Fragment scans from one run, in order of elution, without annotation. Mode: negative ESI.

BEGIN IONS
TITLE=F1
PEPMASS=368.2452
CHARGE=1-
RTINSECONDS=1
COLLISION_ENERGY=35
324.0918 86
296.0964 100
279.1987 28
270.8063 24
224.0757 60
204.0203 28
141.1586 24
138.0866 24
END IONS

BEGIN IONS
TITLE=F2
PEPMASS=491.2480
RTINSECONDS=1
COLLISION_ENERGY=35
446.0357 8
445.3504 9
346.2286 9
158.9746 100
142.8310 8
115.9200 64
114.0273 8
101.0338 7
100.9330 99
78.0410 8
END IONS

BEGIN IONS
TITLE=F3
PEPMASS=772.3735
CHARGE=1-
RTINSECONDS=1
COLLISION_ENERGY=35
720.9189 36
659.8107 36
496.1997 33
410.6693 33
352.9542 32
328.7621 38
226.7700 26
188.0494 29
159.9632 34
158.9744 100
133.0413 26
125.9529 22
124.0828 24
124.0639 24
100.9329 45
END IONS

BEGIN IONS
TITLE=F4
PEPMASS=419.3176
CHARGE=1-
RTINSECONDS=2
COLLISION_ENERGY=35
377.1914 19
357.2813 47
345.3467 17
292.9690 19
284.9309 25
148.9562 31
89.0237 100
84.8984 17
END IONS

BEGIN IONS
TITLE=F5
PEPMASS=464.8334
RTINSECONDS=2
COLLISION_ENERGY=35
424.3622 11
396.8467 34
396.7851 13
328.8596 35
324.7622 12
260.8719 100
260.2482 11
102.9891 11
END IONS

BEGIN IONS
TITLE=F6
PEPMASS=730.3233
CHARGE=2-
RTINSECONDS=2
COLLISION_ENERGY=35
1271.0621 26
1133.8833 25
1019.5765 25
847.7733 26
684.4267 27
684.3074 25
647.0076 22
552.3306 39
316.4082 22
255.1069 23
240.3282 21
230.8601 21
173.4095 100
173.4001 51
158.9744 29
147.3582 20
147.3322 29
147.3230 39
147.3139 86
147.3042 45
147.2954 33
147.2869 21
END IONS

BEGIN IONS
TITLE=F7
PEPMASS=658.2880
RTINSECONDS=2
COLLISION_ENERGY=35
612.3909 59
612.0649 8
542.4174 8
480.2952 100
462.2846 14
375.2382 17
254.2811 9
238.8527 8
231.1845 8
158.9747 14
142.0584 7
100.9329 18
END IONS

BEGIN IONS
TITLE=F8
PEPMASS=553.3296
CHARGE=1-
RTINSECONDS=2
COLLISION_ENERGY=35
439.7453 50
204.8970 57
158.9750 83
100.9331 100
92.0641 55
75.8939 52
END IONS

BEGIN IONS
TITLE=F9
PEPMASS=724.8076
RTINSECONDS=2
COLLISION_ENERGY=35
587.9313 63
442.2545 59
384.8750 73
316.8862 76
248.8991 100
192.8046 48
143.1463 44
112.9855 74
98.9404 47
93.0732 53
END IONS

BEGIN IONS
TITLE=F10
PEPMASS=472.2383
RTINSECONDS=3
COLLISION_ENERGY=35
372.4151 85
338.1782 96
330.0358 89
241.2924 99
160.8131 80
145.1823 100
END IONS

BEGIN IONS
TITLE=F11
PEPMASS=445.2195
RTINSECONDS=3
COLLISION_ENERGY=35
354.1498 6
350.8592 6
252.1367 5
175.1824 6
112.9849 100
104.9530 9
104.9329 6
68.9952 27
END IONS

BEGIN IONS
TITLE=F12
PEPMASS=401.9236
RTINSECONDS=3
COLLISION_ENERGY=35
220.0419 34
214.1487 31
161.0473 29
132.0647 30
129.9750 100
115.0398 32
END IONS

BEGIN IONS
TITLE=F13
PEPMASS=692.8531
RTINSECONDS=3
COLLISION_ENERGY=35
526.3924 93
405.4692 84
399.3027 99
385.1654 88
284.9306 100
214.2285 98
148.1891 87
106.1032 90
95.0642 96
88.0982 83
81.0876 89
END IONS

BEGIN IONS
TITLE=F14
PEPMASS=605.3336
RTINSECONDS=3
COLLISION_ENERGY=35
387.8746 15
371.1228 17
256.1927 16
206.0558 14
176.9098 16
158.9746 70
115.9200 45
100.9330 100
END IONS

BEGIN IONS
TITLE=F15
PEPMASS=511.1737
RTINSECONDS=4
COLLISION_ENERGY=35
465.1694 68
374.8494 30
333.0718 100
306.9172 42
306.8568 42
270.3213 29
265.8817 27
248.0476 31
238.9297 62
226.2308 28
137.0402 25
102.9561 85
72.8959 25
END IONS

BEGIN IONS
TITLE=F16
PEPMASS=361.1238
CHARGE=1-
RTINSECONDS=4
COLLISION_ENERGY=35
186.0294 6
163.2024 6
154.9517 6
145.0766 6
130.0808 7
122.9098 6
61.9878 100
END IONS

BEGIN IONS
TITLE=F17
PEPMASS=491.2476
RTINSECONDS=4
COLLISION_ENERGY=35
445.3523 8
379.6901 6
158.9745 77
120.8985 7
115.9199 47
100.9329 100
END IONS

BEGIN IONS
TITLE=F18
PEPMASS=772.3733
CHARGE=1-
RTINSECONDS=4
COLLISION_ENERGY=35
653.1686 66
599.6017 57
594.3820 100
497.6682 59
383.9795 57
264.0485 66
232.9627 53
158.9747 86
130.0283 46
115.9202 51
111.9491 35
100.9330 98
END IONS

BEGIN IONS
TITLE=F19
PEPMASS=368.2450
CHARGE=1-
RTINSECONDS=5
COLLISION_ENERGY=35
334.6773 24
324.0919 100
296.0970 71
224.0758 68
199.0444 33
122.9872 29
122.9003 31
END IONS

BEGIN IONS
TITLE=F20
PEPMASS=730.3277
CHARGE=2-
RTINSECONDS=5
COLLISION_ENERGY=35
1144.1608 22
1069.1760 21
684.4290 39
655.8531 19
611.1628 21
594.3822 30
583.1041 19
552.3371 23
226.5714 21
217.7467 18
209.6454 19
173.4115 40
173.4022 100
171.3067 19
158.9745 26
147.3321 37
147.3220 34
147.3129 74
147.3037 39
147.2942 29
147.2852 20
147.2513 17
END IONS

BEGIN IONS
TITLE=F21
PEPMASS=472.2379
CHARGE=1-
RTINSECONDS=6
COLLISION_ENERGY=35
457.7461 100
207.9551 85
154.0908 77
82.0923 88
END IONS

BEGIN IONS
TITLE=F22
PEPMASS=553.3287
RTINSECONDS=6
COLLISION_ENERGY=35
468.1813 33
178.2318 31
158.9745 96
100.9328 100
END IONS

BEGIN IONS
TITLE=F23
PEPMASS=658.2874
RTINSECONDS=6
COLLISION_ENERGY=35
612.3915 65
480.2953 100
462.2846 14
449.4854 10
375.2375 14
307.0684 9
292.9276 10
281.0693 9
276.7395 13
209.9694 9
161.8017 9
161.0819 10
158.9745 14
112.9849 13
END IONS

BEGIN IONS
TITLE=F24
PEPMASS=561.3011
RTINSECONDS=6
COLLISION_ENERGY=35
344.3246 100
306.9551 94
262.1112 85
238.9918 98
172.9914 95
136.1152 98
122.0468 96
112.9849 91
98.9384 88
86.9328 92
74.8912 97
END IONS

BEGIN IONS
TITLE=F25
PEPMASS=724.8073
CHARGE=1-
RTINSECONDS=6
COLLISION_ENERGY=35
531.1923 45
477.8423 49
463.1263 46
461.1888 45
417.7420 48
384.8754 85
323.6602 57
316.8861 99
253.1263 46
248.8993 74
246.7285 44
112.9855 100
84.8882 40
END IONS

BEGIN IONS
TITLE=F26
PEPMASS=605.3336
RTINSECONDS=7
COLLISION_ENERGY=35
485.3194 22
158.9746 69
154.1342 18
123.1140 19
121.9214 19
115.9200 39
112.9847 18
100.9330 100
END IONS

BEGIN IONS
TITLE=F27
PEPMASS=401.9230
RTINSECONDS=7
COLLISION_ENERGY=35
373.0634 13
241.9008 13
173.4068 100
129.9750 51
105.5755 12
103.7977 11
70.2532 11
END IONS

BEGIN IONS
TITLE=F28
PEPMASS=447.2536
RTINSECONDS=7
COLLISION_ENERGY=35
242.9418 24
174.9550 100
146.9603 21
133.1370 8
112.9849 28
73.8988 9
72.9905 7
68.9951 10
67.0553 7
END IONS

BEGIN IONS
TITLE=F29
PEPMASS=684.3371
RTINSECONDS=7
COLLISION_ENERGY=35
512.6501 29
469.4905 34
417.1801 32
291.1778 31
245.9152 30
199.0968 36
182.8038 33
146.1040 30
112.9846 100
111.8857 33
END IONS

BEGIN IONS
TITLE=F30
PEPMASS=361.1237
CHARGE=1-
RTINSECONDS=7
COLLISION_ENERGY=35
300.7312 6
281.2523 6
280.7361 5
207.8441 6
153.8503 6
123.1031 8
123.0973 6
91.1140 6
87.8908 5
61.9878 100
END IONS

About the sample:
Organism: Homo sapiens
Acquired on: Obitrap ID-X Tribrid
Study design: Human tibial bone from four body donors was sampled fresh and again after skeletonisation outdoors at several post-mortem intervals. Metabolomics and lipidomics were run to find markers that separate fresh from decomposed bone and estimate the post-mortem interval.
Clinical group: deceased body donor
Decomposition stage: Fresh
Material: tibial bone
Time: 2-10 days (fresh, pre-placement)
Method: HILIC, negative ESI, metabolomics
Data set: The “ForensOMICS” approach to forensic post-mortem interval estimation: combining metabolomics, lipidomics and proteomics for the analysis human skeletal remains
